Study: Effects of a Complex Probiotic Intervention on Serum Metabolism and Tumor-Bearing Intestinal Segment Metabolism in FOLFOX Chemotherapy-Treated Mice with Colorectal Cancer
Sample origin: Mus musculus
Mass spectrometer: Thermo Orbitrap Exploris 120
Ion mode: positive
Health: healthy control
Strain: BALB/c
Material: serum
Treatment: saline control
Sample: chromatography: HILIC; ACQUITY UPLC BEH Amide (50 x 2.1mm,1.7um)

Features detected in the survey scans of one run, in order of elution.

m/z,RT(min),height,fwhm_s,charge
791.563,0.92,2.0e5,15,-
410.326,0.92,1.7e5,4,-
322.118,0.92,1.5e5,25,-
258.108,0.92,1.5e5,5,-
279.232,0.92,1.3e5,15,-
353.231,0.92,1.2e5,13,-
351.145,0.92,1.2e5,11,-
827.564,0.92,1.1e5,13,-
845.528,0.92,1.0e5,5,1
814.535,0.92,9.2e4,11,-
161.044,0.92,8.5e4,9,-
352.129,0.92,8.3e4,11,-
159.063,0.92,7.6e4,15,-
145.076,0.93,1.4e6,5,-
137.046,0.93,1.2e6,5,-
203.081,0.93,5.7e5,45,-
122.081,0.93,5.7e5,33,-
130.065,0.93,4.1e5,29,-
178.071,0.93,3.9e5,31,-
750.565,0.93,3.9e5,13,1
289.064,0.93,2.9e5,12,-
274.958,0.93,2.6e5,7,-
87.055,0.93,2.5e5,38,-
186.066,0.93,2.1e5,30,-
509.311,0.93,1.5e5,15,-
533.286,0.93,1.4e5,18,-
326.080,0.93,1.3e5,9,-
849.562,0.93,1.1e5,10,1
802.629,0.93,1.1e5,17,-
130.050,0.93,1.0e5,21,-
103.039,0.93,1.0e5,17,-
407.183,0.93,9.6e4,10,-
907.529,0.93,9.5e4,17,-
452.395,0.93,9.4e4,18,-
489.315,0.93,9.3e4,14,-
479.005,0.93,9.0e4,5,-
473.266,0.93,8.6e4,9,-
350.113,0.93,8.1e4,15,-
738.590,0.93,6.8e4,6,-
457.023,0.94,8.0e5,7,1
120.065,0.94,5.1e5,29,-
509.287,0.94,2.8e5,19,1
258.984,0.94,2.8e5,7,-
188.082,0.94,2.6e5,32,-
472.997,0.94,2.3e5,6,-
355.245,0.94,1.6e5,5,-
300.253,0.94,1.4e5,4,-
531.270,0.94,1.3e5,13,-
222.058,0.94,1.3e5,7,-
789.554,0.94,1.2e5,9,-
175.050,0.94,1.1e5,25,-
297.242,0.94,1.1e5,5,-
601.278,0.94,9.8e4,13,-
162.076,0.94,9.1e4,16,-
775.441,0.94,8.3e4,5,-
854.555,0.94,6.8e4,11,-
130.159,0.95,7.5e5,5,-
441.049,0.95,5.6e5,7,1
491.277,0.95,2.1e5,18,-
204.077,0.95,1.3e5,24,-
596.416,0.95,1.3e5,17,-
243.010,0.95,9.7e4,7,-
852.639,0.95,7.8e4,7,-
150.112,0.96,2.5e6,4,1
321.059,0.96,7.8e5,7,1
829.680,0.96,1.4e5,16,1
195.123,0.96,7.8e4,13,-
305.085,0.97,4.5e5,7,-
500.189,0.97,1.0e5,5,-
176.074,0.97,8.3e4,3,-
238.155,0.97,7.2e4,5,-
219.174,0.97,7.1e4,11,-
636.314,0.97,6.6e4,7,-
283.104,0.98,5.1e5,7,-
180.102,0.98,9.8e4,5,-
226.068,0.98,9.3e4,4,-
153.058,0.98,8.3e4,3,-
878.575,0.98,7.3e4,9,-
268.083,0.98,7.3e4,3,-
151.061,1.00,6.4e5,6,-
138.055,1.00,4.1e5,6,-
186.076,1.00,3.7e5,6,-
425.157,1.00,2.2e5,6,-
409.183,1.00,2.2e5,7,-
650.439,1.00,1.3e5,15,-
339.134,1.00,1.1e5,13,-
96.044,1.00,8.0e4,17,-
537.414,1.00,7.3e4,3,-
114.091,1.01,4.7e5,30,-
283.094,1.01,1.9e5,9,-
179.118,1.01,8.1e4,13,-
141.102,1.01,6.6e4,9,-
146.081,1.01,6.5e4,7,-
140.002,1.02,5.8e5,25,-
181.028,1.02,3.2e5,25,-
199.999,1.02,2.2e5,12,-
158.012,1.02,2.1e5,24,-
70.029,1.02,1.6e5,29,-
404.228,1.02,1.0e5,6,-
184.003,1.02,9.3e4,17,-
144.065,1.02,8.9e4,21,-
199.001,1.03,3.7e5,18,-
453.343,1.03,1.0e5,10,-
98.060,1.03,8.1e4,5,-
117.066,1.03,7.7e4,3,-
156.138,1.03,7.7e4,10,-
468.389,1.03,7.3e4,8,-
355.129,1.03,7.1e4,7,-
218.081,1.04,2.7e6,5,1
176.070,1.04,8.7e5,5,1
174.066,1.04,1.1e5,29,-
273.063,1.04,1.0e5,7,-
418.164,1.04,1.0e5,3,-
222.020,1.05,1.5e6,7,1
206.046,1.05,1.1e6,6,-
104.107,1.05,4.6e5,7,-
375.130,1.05,3.6e5,8,-
401.149,1.05,1.6e5,7,-
257.090,1.05,1.4e5,7,-
139.915,1.05,1.4e5,9,-
158.972,1.05,1.3e5,10,-
482.324,1.05,1.3e5,13,-
98.975,1.05,1.1e5,11,-
139.050,1.06,3.0e6,3,1
233.092,1.06,1.9e5,30,-
386.199,1.06,1.9e5,9,-
757.591,1.06,1.3e5,13,-
142.035,1.06,8.2e4,9,-
480.309,1.06,8.1e4,7,-
324.134,1.06,6.4e4,11,-
200.997,1.07,1.6e5,13,-
252.003,1.07,1.6e5,6,-
277.068,1.07,1.4e5,5,-
293.029,1.07,1.2e5,4,-
107.967,1.07,9.0e4,7,-
123.941,1.07,8.6e4,5,-
157.975,1.07,8.5e4,11,-
905.593,1.07,6.7e4,5,-
777.614,1.07,6.6e4,4,-
512.467,1.08,4.0e5,12,1
311.074,1.08,3.5e5,5,-
165.051,1.08,2.0e5,19,-
327.048,1.08,1.8e5,5,-
89.071,1.08,1.4e5,23,-
150.064,1.08,9.5e4,9,-
175.985,1.08,7.5e4,7,-
163.050,1.08,6.9e4,9,-
174.185,1.10,6.4e5,4,-
127.039,1.10,1.4e5,6,-
253.141,1.10,9.6e4,4,-
176.082,1.10,7.6e4,11,-
249.028,1.11,4.0e5,6,-
160.060,1.11,2.4e5,25,-
375.036,1.11,1.9e5,3,-
510.452,1.11,1.5e5,9,-
782.606,1.11,1.5e5,7,-
206.092,1.11,8.7e4,17,-
274.093,1.11,8.5e4,15,-
227.075,1.11,8.4e4,3,-
172.152,1.11,6.7e4,7,-
195.149,1.11,6.4e4,7,-
289.092,1.12,3.0e5,7,-
409.199,1.12,3.0e5,5,-
136.062,1.12,2.5e5,7,-
836.668,1.12,1.6e5,25,1
292.158,1.12,1.3e5,18,-
300.034,1.12,1.0e5,4,-
126.066,1.12,9.8e4,9,-
288.113,1.12,9.6e4,19,-
267.113,1.12,7.1e4,5,-
230.092,1.12,6.4e4,3,-
111.055,1.13,2.6e6,16,-
243.097,1.13,8.5e5,5,1
127.098,1.13,5.6e5,18,-
324.059,1.13,5.5e5,3,-
162.066,1.13,4.3e5,27,-
416.301,1.13,3.6e5,4,-
308.085,1.13,2.7e5,3,-
204.086,1.13,2.5e5,7,-
291.113,1.13,2.2e5,37,-
229.122,1.13,1.7e5,3,-
337.142,1.13,1.7e5,27,-
213.077,1.13,1.7e5,25,-
331.205,1.13,1.6e5,7,-
131.081,1.13,1.4e5,25,-
475.199,1.13,1.2e5,3,-
239.139,1.13,1.2e5,5,-
213.148,1.13,1.1e5,4,-
266.010,1.13,9.7e4,3,-
259.054,1.13,9.1e4,4,-
127.087,1.13,8.2e4,9,-
231.076,1.13,8.1e4,9,-
267.059,1.14,5.6e5,3,-
165.066,1.14,2.2e5,11,-
340.991,1.14,2.1e5,3,-
169.061,1.14,2.1e5,41,-
510.355,1.14,2.1e5,10,-
304.108,1.14,1.8e5,28,-
325.017,1.14,1.7e5,3,-
776.560,1.14,1.6e5,13,-
80.948,1.14,1.5e5,37,-
554.324,1.14,1.4e5,9,-
323.102,1.14,7.5e4,9,-
154.061,1.15,2.4e6,5,1
286.103,1.15,2.0e6,5,1
83.060,1.15,6.5e5,47,-
335.222,1.15,4.5e5,8,-
79.230,1.15,4.3e5,2,-
363.216,1.15,3.7e5,6,-
112.050,1.15,3.6e5,5,-
96.922,1.15,3.0e5,7,-
317.211,1.15,2.3e5,8,-
454.293,1.15,1.6e5,7,-
401.266,1.15,1.4e5,5,-
351.216,1.15,1.4e5,9,-
424.342,1.15,1.4e5,3,-
114.893,1.15,1.3e5,6,-
238.107,1.15,1.3e5,3,-
89.035,1.15,1.1e5,7,-
841.715,1.15,1.1e5,5,-
98.919,1.15,9.8e4,4,-
245.077,1.16,2.1e6,4,1
257.113,1.16,9.5e5,5,-
343.263,1.16,6.8e5,9,1
79.008,1.16,6.2e5,3,-
79.452,1.16,5.6e5,3,-
210.134,1.16,3.5e5,12,-
410.326,1.16,3.5e5,5,-
150.076,1.16,2.9e5,11,-
299.089,1.16,2.8e5,30,-
290.002,1.16,2.3e5,20,-
396.310,1.16,1.9e5,13,-
291.999,1.16,1.5e5,17,-
728.005,1.16,1.5e5,10,-
351.134,1.16,1.4e5,8,-
319.227,1.16,1.4e5,13,-
132.065,1.16,1.4e5,11,-
133.050,1.16,1.0e5,7,-
740.086,1.16,9.1e4,5,-
733.996,1.17,1.3e6,16,-
739.101,1.17,5.0e5,13,-
743.095,1.17,4.9e5,14,-
358.979,1.17,4.2e5,16,-
357.279,1.17,4.1e5,5,-
722.016,1.17,2.5e5,21,-
262.103,1.17,2.1e5,4,-
91.966,1.17,1.7e5,7,-
156.984,1.17,1.6e5,5,-
498.325,1.17,1.5e5,10,-
747.089,1.17,1.2e5,9,-
313.078,1.17,1.2e5,3,-
420.222,1.17,1.1e5,3,-
241.086,1.17,1.0e5,13,-
731.999,1.18,1.1e6,16,-
735.993,1.18,1.1e6,15,-
730.002,1.18,6.2e5,14,-
362.973,1.18,2.1e5,14,-
361.273,1.18,2.0e5,13,-
183.996,1.18,1.6e5,15,-
199.970,1.18,1.6e5,13,-
288.005,1.18,1.6e5,15,-
305.976,1.18,1.1e5,4,-
739.987,1.20,3.0e5,15,-
723.531,1.20,1.6e5,9,-
286.044,1.20,1.5e5,19,-
644.494,1.20,9.3e4,18,-
827.702,1.20,8.8e4,8,-
232.043,1.21,7.0e5,17,-
664.057,1.21,4.5e5,20,-
557.052,1.21,2.5e5,11,-
356.982,1.21,2.5e5,11,-
291.038,1.21,2.1e5,17,-
196.067,1.21,1.8e5,15,-
885.539,1.21,1.4e5,3,-
313.545,1.21,1.3e5,20,-
207.071,1.21,1.3e5,7,-
552.059,1.22,2.6e6,17,-
554.056,1.22,2.1e6,17,-
501.053,1.22,1.7e6,21,-
442.059,1.22,1.4e6,18,-
289.041,1.22,1.2e6,22,-
605.062,1.22,1.0e6,22,1
609.056,1.22,6.1e5,19,1
230.046,1.22,5.9e5,18,-
495.062,1.22,5.8e5,29,-
608.058,1.22,5.6e5,11,-
603.065,1.22,5.5e5,19,-
418.553,1.22,5.1e5,11,-
419.551,1.22,4.6e5,9,-
604.064,1.22,4.2e5,7,-
874.574,1.22,3.2e5,16,-
417.555,1.22,3.2e5,15,-
420.550,1.22,2.8e5,18,-
872.575,1.22,2.6e5,15,-
471.556,1.22,2.6e5,4,-
554.557,1.22,2.3e5,14,-
715.146,1.22,2.1e5,20,-
364.551,1.22,2.1e5,11,-
722.533,1.22,1.9e5,8,-
715.128,1.22,1.8e5,12,-
562.524,1.22,1.7e5,6,-
178.050,1.22,1.7e5,6,-
561.526,1.22,1.6e5,5,-
868.082,1.22,1.5e5,17,-
884.537,1.22,1.4e5,5,-
364.084,1.22,1.3e5,11,-
553.058,1.23,2.5e6,13,-
499.056,1.23,2.2e6,28,-
391.053,1.23,2.1e6,20,-
551.061,1.23,2.0e6,12,-
393.050,1.23,2.0e6,21,-
247.092,1.23,1.9e6,5,1
497.059,1.23,1.8e6,21,-
872.075,1.23,1.8e6,19,-
1188.099,1.23,1.6e6,19,-
115.050,1.23,1.4e6,6,-
555.055,1.23,1.3e6,18,-
550.062,1.23,1.2e6,14,-
450.047,1.23,1.2e6,21,-
660.063,1.23,1.2e6,22,-
871.077,1.23,9.9e5,19,-
870.078,1.23,8.6e5,17,-
662.060,1.23,7.8e5,23,-
339.047,1.23,7.8e5,13,-
503.050,1.23,7.7e5,22,-
445.054,1.23,7.2e5,13,-
980.079,1.23,6.7e5,20,1
737.990,1.23,6.4e5,17,-
1115.583,1.23,5.4e5,21,-
978.083,1.23,5.0e5,14,-
720.018,1.23,4.6e5,21,-
1033.082,1.23,4.5e5,19,-
79.896,1.23,3.4e5,19,-
1037.076,1.23,3.0e5,19,1
505.047,1.23,2.6e5,21,-
563.523,1.23,2.5e5,9,1
229.082,1.23,2.5e5,7,-
368.078,1.23,2.4e5,12,-
443.057,1.23,2.2e5,11,-
181.999,1.23,2.1e5,13,-
654.072,1.23,2.0e5,7,-
366.548,1.23,2.0e5,3,-
584.472,1.23,2.0e5,53,-
105.090,1.23,2.0e5,11,-
716.557,1.23,1.9e5,17,-
97.028,1.23,1.8e5,8,-
472.555,1.23,1.7e5,3,-
365.550,1.23,1.7e5,4,-
180.037,1.23,1.7e5,13,-
98.071,1.23,1.5e5,32,-
548.066,1.23,1.4e5,9,-
470.558,1.23,1.4e5,6,-
1069.750,1.23,1.3e5,17,-
310.549,1.23,1.2e5,17,-
1117.073,1.23,1.1e5,4,-
1029.088,1.23,1.1e5,5,-
80.118,1.23,9.2e4,3,-
448.050,1.24,2.8e6,20,-
181.037,1.24,2.5e6,16,-
721.054,1.24,2.4e6,19,1
874.073,1.24,2.1e6,19,1
79.230,1.24,2.0e6,19,-
79.008,1.24,1.7e6,19,-
79.452,1.24,1.5e6,19,-
819.073,1.24,1.5e6,19,1
658.066,1.24,1.1e6,22,-
823.067,1.24,1.1e6,18,-
395.047,1.24,1.0e6,21,-
79.674,1.24,8.6e5,19,-
78.786,1.24,8.1e5,19,-
656.069,1.24,6.4e5,21,-
1112.587,1.24,5.5e5,19,-
549.064,1.24,3.7e5,7,-
397.044,1.24,3.5e5,21,-
234.040,1.24,3.4e5,15,-
737.104,1.24,3.3e5,10,-
977.084,1.24,3.0e5,7,-
366.081,1.24,2.9e5,11,-
1031.085,1.24,2.8e5,21,-
452.044,1.24,2.8e5,21,-
88.064,1.24,2.6e5,12,-
714.981,1.24,2.5e5,14,-
211.071,1.24,2.4e5,5,-
141.067,1.24,2.1e5,11,-
551.561,1.24,2.0e5,15,-
173.085,1.24,1.9e5,24,-
78.564,1.24,1.8e5,19,-
871.577,1.24,1.7e5,15,-
416.556,1.24,1.7e5,17,-
980.575,1.24,1.6e5,3,1
98.096,1.24,1.5e5,43,-
976.086,1.24,1.4e5,9,-
882.544,1.24,1.4e5,7,-
908.742,1.24,1.4e5,3,-
873.074,1.25,1.8e6,17,-
344.041,1.25,1.4e6,15,-
817.076,1.25,1.2e6,13,-
607.059,1.25,9.9e5,20,-
741.098,1.25,6.1e5,12,-
825.064,1.25,5.5e5,18,-
